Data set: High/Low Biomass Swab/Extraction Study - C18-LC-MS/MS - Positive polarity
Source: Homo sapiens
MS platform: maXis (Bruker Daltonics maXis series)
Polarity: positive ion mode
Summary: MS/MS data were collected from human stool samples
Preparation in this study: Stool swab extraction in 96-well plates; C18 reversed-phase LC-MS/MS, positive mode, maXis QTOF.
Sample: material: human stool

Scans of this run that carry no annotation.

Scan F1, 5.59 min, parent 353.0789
peak_mz | norm. int.
92.9889 | 40
93.0694 | 41
99.0796 | 55
105.0314 | 49
125.0604 | 35
127.1165 | 32
149.0633 | 52
149.1375 | 47
162.0872 | 45
187.0965 | 44
193.9626 | 35
195.0495 | 48
219.1712 | 52
238.0486 | 35
239.1634 | 31
241.1785 | 33
249.0409 | 33
249.1884 | 50
260.0825 | 52
273.1843 | 36
277.2247 | 44
293.2262 | 41
295.2110 | 43
311.1725 | 36
313.1924 | 41
314.1960 | 45
318.2795 | 35
319.2273 | 72
329.1141 | 34
331.2021 | 77
332.1870 | 52
337.2401 | 39
350.2063 | 31
351.2127 | 100
351.2489 | 34
353.0822 | 98

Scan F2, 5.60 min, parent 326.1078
peak_mz | norm. int.
95.0846 | 6
100.0767 | 7
105.0341 | 76
109.1005 | 6
111.0781 | 6
133.0987 | 6
146.8505 | 7
149.0602 | 100
150.0657 | 15
178.0944 | 6
181.0303 | 6
181.1266 | 10
183.0179 | 6
187.0584 | 7
199.0460 | 6
226.2183 | 32
227.0646 | 7
227.2212 | 13
233.0722 | 7
251.0742 | 8
265.2282 | 6
267.0364 | 6
271.1016 | 6
286.0833 | 6
290.2176 | 6
291.1158 | 6
303.0689 | 6
305.1659 | 8
311.0784 | 10
311.2216 | 6
311.8603 | 7
312.0898 | 6
317.1774 | 6
326.1064 | 71

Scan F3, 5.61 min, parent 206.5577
peak_mz | norm. int.
83.0362 | 4
100.9908 | 4
104.9377 | 5
104.9580 | 5
105.0340 | 100
106.0342 | 13
107.0433 | 4
149.0972 | 4
150.9852 | 4
160.9896 | 27
177.0054 | 4
179.0008 | 13
180.0057 | 8
186.0444 | 8
195.0011 | 4
195.0496 | 71
195.1216 | 7
196.0523 | 4
196.1207 | 5
197.0109 | 23
198.0134 | 4
204.0543 | 22
205.0540 | 5

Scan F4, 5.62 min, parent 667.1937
peak_mz | norm. int.
147.0842 | 7
149.0630 | 11
159.1205 | 7
255.1775 | 6
261.0837 | 6
283.2988 | 6
293.1806 | 6
334.0864 | 9
337.1068 | 15
337.1406 | 6
337.2081 | 9
351.1822 | 8
351.2168 | 8
353.0795 | 100
354.0821 | 22
355.0862 | 6
355.2104 | 9
355.8918 | 5
356.0769 | 6
371.2099 | 7
373.2263 | 23
391.2344 | 6
413.1710 | 6
455.3525 | 6
493.8005 | 6
501.2918 | 6
502.7307 | 5
508.7533 | 6
509.7628 | 6
510.2522 | 7
575.6791 | 6
602.2294 | 7
640.9831 | 5
663.8908 | 6
665.2971 | 8
665.4177 | 6

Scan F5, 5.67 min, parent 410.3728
peak_mz | norm. int.
110.0597 | 11
115.1268 | 9
153.1295 | 10
157.0987 | 10
161.1263 | 11
163.0740 | 27
163.1110 | 9
177.1136 | 10
185.1296 | 9
189.1576 | 10
195.1240 | 11
225.0999 | 10
227.1719 | 9
229.1443 | 16
250.2297 | 9
252.2350 | 11
280.2703 | 9
285.1283 | 12
290.0576 | 9
292.2526 | 13
301.1461 | 9
314.2974 | 10
328.2013 | 9
331.2831 | 11
333.1653 | 9
335.6777 | 10
338.2141 | 9
338.3437 | 13
371.2109 | 9
376.3228 | 40
377.3277 | 13
389.0860 | 12
393.2513 | 12
397.1830 | 10
401.1273 | 13
410.3734 | 100

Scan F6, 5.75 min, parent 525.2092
peak_mz | norm. int.
107.0869 | 3
117.0698 | 6
125.1024 | 3
125.1357 | 3
143.1061 | 3
157.0830 | 5
163.0769 | 3
167.1142 | 3
169.1212 | 3
184.0707 | 3
209.1106 | 3
210.1555 | 3
221.1620 | 3
233.1136 | 3
251.1248 | 5
261.1081 | 12
265.2503 | 4
287.0844 | 4
295.2256 | 3
305.0976 | 18
306.1014 | 5
312.6746 | 4
337.2520 | 3
365.1424 | 6
403.1717 | 5
404.1773 | 5
409.1265 | 12
410.3220 | 3
413.4370 | 3
424.3299 | 3
431.6925 | 3
470.2916 | 3
522.3138 | 3
522.3511 | 3
523.3027 | 4
525.2090 | 100

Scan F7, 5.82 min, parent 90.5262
peak_mz | norm. int.
79.0179 | 59
83.8024 | 6
87.0011 | 24
88.0221 | 100

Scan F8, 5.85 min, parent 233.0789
peak_mz | norm. int.
86.0948 | 29
87.0420 | 15
93.0233 | 37
105.0359 | 24
151.0505 | 24
154.0389 | 13
172.0971 | 78
173.0520 | 31
173.1017 | 19
175.0981 | 4
178.9927 | 27
180.0150 | 18
187.1262 | 20
197.0090 | 20
201.9822 | 4
202.0613 | 29
209.0908 | 20
210.1414 | 22
211.1312 | 27
211.2265 | 20
219.1533 | 29
233.0805 | 100

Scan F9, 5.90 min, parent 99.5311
peak_mz | norm. int.
81.0712 | 100
97.0268 | 94

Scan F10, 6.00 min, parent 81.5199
peak_mz | norm. int.
79.0196 | 100

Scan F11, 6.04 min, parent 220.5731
peak_mz | norm. int.
85.1032 | 13
105.0336 | 100
106.0365 | 19
106.0566 | 9
123.1133 | 7
134.0335 | 7
135.0829 | 7
137.0961 | 7
150.9843 | 14
151.1480 | 9
160.9908 | 40
161.9918 | 6
162.9841 | 13
163.0095 | 8
163.0780 | 6
163.1110 | 8
179.0017 | 28
191.0107 | 7
191.0546 | 9
197.0122 | 46
198.0175 | 7
200.0655 | 7
201.1408 | 6
208.9065 | 6
209.0255 | 12
209.0656 | 83
209.1020 | 10
210.0605 | 10
215.0222 | 28
216.0302 | 6
218.0670 | 15
219.0294 | 11

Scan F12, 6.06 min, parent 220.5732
peak_mz | norm. int.
77.0409 | 7
81.0354 | 8
88.9479 | 12
95.0476 | 9
102.9631 | 5
105.0335 | 100
105.0699 | 10
106.0361 | 8
106.8998 | 6
116.9987 | 7
156.8298 | 8
157.0141 | 8
160.9902 | 32
166.9987 | 7
168.9932 | 6
179.0018 | 42
180.0035 | 6
191.0522 | 8
192.0232 | 5
197.0105 | 71
198.0147 | 14
199.0681 | 7
208.9928 | 6
209.0649 | 51
209.1193 | 7
210.0680 | 17
215.0221 | 33
217.0654 | 7
218.0694 | 7

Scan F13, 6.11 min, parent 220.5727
peak_mz | norm. int.
96.0874 | 12
99.1181 | 13
105.0323 | 100
105.1168 | 11
119.0855 | 16
129.0739 | 15
132.9768 | 14
137.1031 | 18
150.9868 | 17
160.9881 | 43
164.9751 | 13
168.9958 | 11
179.0033 | 28
179.0930 | 15
179.9321 | 7
187.0091 | 8
197.0097 | 23
199.0091 | 13
200.0567 | 15
200.0876 | 15
206.2312 | 16
209.0639 | 68
209.1566 | 7
209.2113 | 5
215.0285 | 13
217.0947 | 5
218.0654 | 17

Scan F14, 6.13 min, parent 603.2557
peak_mz | norm. int.
89.0604 | 4
99.0785 | 4
133.0845 | 4
145.0869 | 5
153.0901 | 4
155.1015 | 5
222.8949 | 4
227.2000 | 6
233.0610 | 4
234.7434 | 4
245.2021 | 5
261.1097 | 72
262.1149 | 12
267.1705 | 4
271.2514 | 4
289.1812 | 4
293.2070 | 4
335.1787 | 4
341.0720 | 6
365.1365 | 100
365.1974 | 4
366.1412 | 20
367.1442 | 5
373.2151 | 5
374.7531 | 4
381.2004 | 5
393.2146 | 4
425.3388 | 7
433.7437 | 7
442.3614 | 5
472.2552 | 5
487.3008 | 5
507.3674 | 4
588.8661 | 4
600.3791 | 7
601.4477 | 5

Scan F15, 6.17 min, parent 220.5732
peak_mz | norm. int.
77.0401 | 7
98.9223 | 4
105.0338 | 100
106.0390 | 13
121.1031 | 6
133.8288 | 8
147.9799 | 6
149.0654 | 5
150.9814 | 5
160.9914 | 22
161.0911 | 5
162.0970 | 5
163.0756 | 10
163.1898 | 5
179.0016 | 35
180.0058 | 7
182.9849 | 5
197.0114 | 37
200.0560 | 10
202.0244 | 7
203.0968 | 7
203.1507 | 6
205.9715 | 5
208.1057 | 6
208.8836 | 5
209.0267 | 7
209.0643 | 37
210.0563 | 9
210.0790 | 13
215.0235 | 25
217.0362 | 10
218.0708 | 21
219.0117 | 5
219.0573 | 5

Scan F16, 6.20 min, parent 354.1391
peak_mz | norm. int.
91.0557 | 5
97.1036 | 6
105.0341 | 100
106.0373 | 5
125.0535 | 8
135.1107 | 6
139.1055 | 5
160.9826 | 6
163.0761 | 78
164.0812 | 7
174.9217 | 6
175.1164 | 6
181.0336 | 6
202.0555 | 9
221.0631 | 7
228.0869 | 6
263.2660 | 5
275.1920 | 5
275.2679 | 7
284.0854 | 6
285.0614 | 6
293.1230 | 23
294.1209 | 12
299.1142 | 7
303.0850 | 8
303.1300 | 6
306.2847 | 5
325.0970 | 9
327.0860 | 5
331.3057 | 10
333.1982 | 6
343.1046 | 5
344.1046 | 15
344.1562 | 5
354.1387 | 43

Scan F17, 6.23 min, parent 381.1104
peak_mz | norm. int.
123.1157 | 18
127.1150 | 18
145.1039 | 18
147.1179 | 20
151.1164 | 16
161.1266 | 19
163.1519 | 23
176.9842 | 2
199.1496 | 24
219.1150 | 12
223.1269 | 19
234.1441 | 15
248.1660 | 26
249.1253 | 8
260.0950 | 23
268.1208 | 18
269.1081 | 17
307.2617 | 18
311.1195 | 14
313.2025 | 23
317.1877 | 14
337.0455 | 2
339.1036 | 14
341.2047 | 14
342.2154 | 26
347.1505 | 15
353.3494 | 13
363.3151 | 13
373.2158 | 7
379.1479 | 17
381.1087 | 100

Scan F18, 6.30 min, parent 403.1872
peak_mz | norm. int.
105.0331 | 19
163.0762 | 100
164.0780 | 14
165.0817 | 3
270.2409 | 4
283.2642 | 5
284.2665 | 3
343.1542 | 4
365.1353 | 4

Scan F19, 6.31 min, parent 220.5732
peak_mz | norm. int.
97.0997 | 4
105.0344 | 100
106.0359 | 3
111.1220 | 4
125.1069 | 3
130.9807 | 5
150.9856 | 3
157.0510 | 5
160.9921 | 19
162.9970 | 3
163.0774 | 23
164.0794 | 7
175.0060 | 4
179.0034 | 30
180.0058 | 7
183.0081 | 4
197.0108 | 8
198.0188 | 4
199.0206 | 3
200.0611 | 4
200.1075 | 4
204.9686 | 5
209.0654 | 84
210.0665 | 3
211.0503 | 4
212.9812 | 4
215.0214 | 16
215.0550 | 5
216.0183 | 4
216.0679 | 6
218.0727 | 7

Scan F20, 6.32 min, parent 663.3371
peak_mz | norm. int.
89.0596 | 5
106.0690 | 3
108.0810 | 4
163.0745 | 4
177.1121 | 4
221.1374 | 4
243.1136 | 3
265.1632 | 4
272.0319 | 4
283.1481 | 4
285.0583 | 3
320.2063 | 3
321.2512 | 6
325.1957 | 4
325.3184 | 3
363.1280 | 4
365.1366 | 95
366.1375 | 27
367.1418 | 8
399.1116 | 4
415.2539 | 4
420.2041 | 4
492.3091 | 5
543.3844 | 13
544.3985 | 5
578.3773 | 3
583.3829 | 4
583.4414 | 23
584.4443 | 15
585.4484 | 5
646.3729 | 4
660.3260 | 5
660.4069 | 4
661.3674 | 3
661.4088 | 4
663.3358 | 100

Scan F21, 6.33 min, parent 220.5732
peak_mz | norm. int.
104.9335 | 7
105.0342 | 72
106.0356 | 10
119.0835 | 4
134.9745 | 7
139.9746 | 5
149.8896 | 8
157.0665 | 5
160.9912 | 48
161.9933 | 12
163.0770 | 28
163.1016 | 7
164.0775 | 6
179.0030 | 17
180.0043 | 4
191.0136 | 5
191.0546 | 5
193.9983 | 6
197.0095 | 24
200.0147 | 7
200.0597 | 7
200.0962 | 6
200.1328 | 6
203.0092 | 5
204.9682 | 7
209.0657 | 100
211.7585 | 5
215.0257 | 12
216.0236 | 6
217.0158 | 5
218.0705 | 44
219.0238 | 5

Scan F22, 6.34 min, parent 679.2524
peak_mz | norm. int.
105.0415 | 4
133.0874 | 13
135.0963 | 4
151.0969 | 3
163.0807 | 5
177.1139 | 4
296.2500 | 3
311.2001 | 3
319.1983 | 13
320.1917 | 3
320.2294 | 3
322.3106 | 3
335.1833 | 5
335.2229 | 4
337.1048 | 28
337.1659 | 4
337.2007 | 9
337.9111 | 3
338.1107 | 11
339.2526 | 3
339.3347 | 5
362.1279 | 5
362.7203 | 4
365.1364 | 100
365.1831 | 3
366.1394 | 23
367.1363 | 5
439.2314 | 4
510.2563 | 4
540.4132 | 4
583.4357 | 9
584.4339 | 3
600.4615 | 25
601.4752 | 4
602.4747 | 3
618.4385 | 4

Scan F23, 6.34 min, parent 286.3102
peak_mz | norm. int.
81.0820 | 6
137.0963 | 5
152.1152 | 5
157.0890 | 6
169.1562 | 5
205.1877 | 4
209.0648 | 6
218.9385 | 5
233.8703 | 5
237.1013 | 3
237.2758 | 2
239.2430 | 4
241.2214 | 4
243.1149 | 6
256.2646 | 4
268.2412 | 7
269.0885 | 6
269.2516 | 5
269.3103 | 4
271.1864 | 6
271.9957 | 2
274.0654 | 5
283.2584 | 6
284.3312 | 38
286.3100 | 100

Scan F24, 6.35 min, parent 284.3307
peak_mz | norm. int.
78.1091 | 1
85.0684 | 1
95.0844 | 1
111.0129 | 1
122.1029 | 1
126.0939 | 1
126.1363 | 1
135.1152 | 1
137.0030 | 1
147.1153 | 1
151.1138 | 2
159.9449 | 1
163.1491 | 1
165.1487 | 1
181.1262 | 1
213.8145 | 1
219.2109 | 1
238.2106 | 1
239.1474 | 1
244.2257 | 2
245.1556 | 1
246.9926 | 1
247.1989 | 1
247.2335 | 1
249.2223 | 1
249.2506 | 1
263.1755 | 1
266.2550 | 2
268.3014 | 1
269.7703 | 1
284.3320 | 100

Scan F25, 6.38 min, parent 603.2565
peak_mz | norm. int.
125.1357 | 3
259.0889 | 6
261.1082 | 15
262.1476 | 3
362.1257 | 5
365.1360 | 100
366.1358 | 25
367.1400 | 4
443.3072 | 4
601.3568 | 5

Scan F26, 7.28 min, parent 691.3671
peak_mz | norm. int.
113.1345 | 3
117.0914 | 2
133.0856 | 3
134.0842 | 2
141.1672 | 3
163.0755 | 3
177.1322 | 4
233.0742 | 4
266.1123 | 2
283.1544 | 2
329.3153 | 2
347.2539 | 2
350.2278 | 2
365.1378 | 6
375.1729 | 3
391.2849 | 3
413.7646 | 3
423.7404 | 2
457.3012 | 2
464.7761 | 3
473.2281 | 3
488.2672 | 2
498.9789 | 2
538.8126 | 2
571.4163 | 16
572.4257 | 6
573.4267 | 2
590.4238 | 3
610.7725 | 3
612.4099 | 3
612.4738 | 2
632.8286 | 2
689.4377 | 3
689.4648 | 2
689.4760 | 3
691.3676 | 100

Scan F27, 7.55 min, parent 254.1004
peak_mz | norm. int.
77.0916 | 15
87.0414 | 12
88.0502 | 14
123.1112 | 7
125.0946 | 12
135.1176 | 7
139.9839 | 12
149.0193 | 18
149.0655 | 13
161.0104 | 8
163.0731 | 7
163.1518 | 16
172.0981 | 100
172.2212 | 4
173.1055 | 13
174.0525 | 5
175.0901 | 10
179.9882 | 10
184.1140 | 12
186.1187 | 15
194.0768 | 14
195.1408 | 12
203.1337 | 5
213.0159 | 11
213.1494 | 9
219.2032 | 7
219.2238 | 10
235.2405 | 8
236.1226 | 10
237.1073 | 7
237.1318 | 12
237.2145 | 8
239.1685 | 10
254.0974 | 58

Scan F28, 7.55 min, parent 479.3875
peak_mz | norm. int.
87.0419 | 9
89.0628 | 15
95.0883 | 9
103.0762 | 16
133.0868 | 16
161.0962 | 10
173.0964 | 11
177.1137 | 12
189.1304 | 12
189.1609 | 10
191.1097 | 15
197.2253 | 10
215.1061 | 14
215.1394 | 15
229.1150 | 10
232.1374 | 9
282.9338 | 10
283.1730 | 12
284.1424 | 10
299.2571 | 14
335.2664 | 11
365.1360 | 31
383.3239 | 12
397.3207 | 12
407.3296 | 12
415.2585 | 10
425.3380 | 21
437.2418 | 10
443.3513 | 100
444.3577 | 25
445.3518 | 10
461.3603 | 46
461.4760 | 11
462.3585 | 12
463.3185 | 10
477.3250 | 14

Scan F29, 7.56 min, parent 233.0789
peak_mz | norm. int.
96.9195 | 9
113.0796 | 14
123.1200 | 7
130.0856 | 12
131.0921 | 11
158.0897 | 18
161.1063 | 6
166.1263 | 12
172.0948 | 44
176.1493 | 8
177.0979 | 9
192.1253 | 6
193.1214 | 12
197.0033 | 3
216.1438 | 6
231.1207 | 9
233.0779 | 100

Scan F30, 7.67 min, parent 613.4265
peak_mz | norm. int.
83.0850 | 5
95.0496 | 5
99.0787 | 4
117.0913 | 4
135.1131 | 5
177.0926 | 5
181.1077 | 4
193.1989 | 6
204.1240 | 5
215.1425 | 6
233.1712 | 4
249.1441 | 5
268.1275 | 4
281.2543 | 4
285.2630 | 4
291.2206 | 6
307.1867 | 4
318.2011 | 5
337.1133 | 4
340.2285 | 5
366.1324 | 7
407.2875 | 4
437.2295 | 5
451.2336 | 5
481.3357 | 4
487.3455 | 4
503.4349 | 6
541.2711 | 5
543.3917 | 4
571.2557 | 4
575.3449 | 6
610.3897 | 13
610.9083 | 11
611.3989 | 9
611.9191 | 4
613.4261 | 100
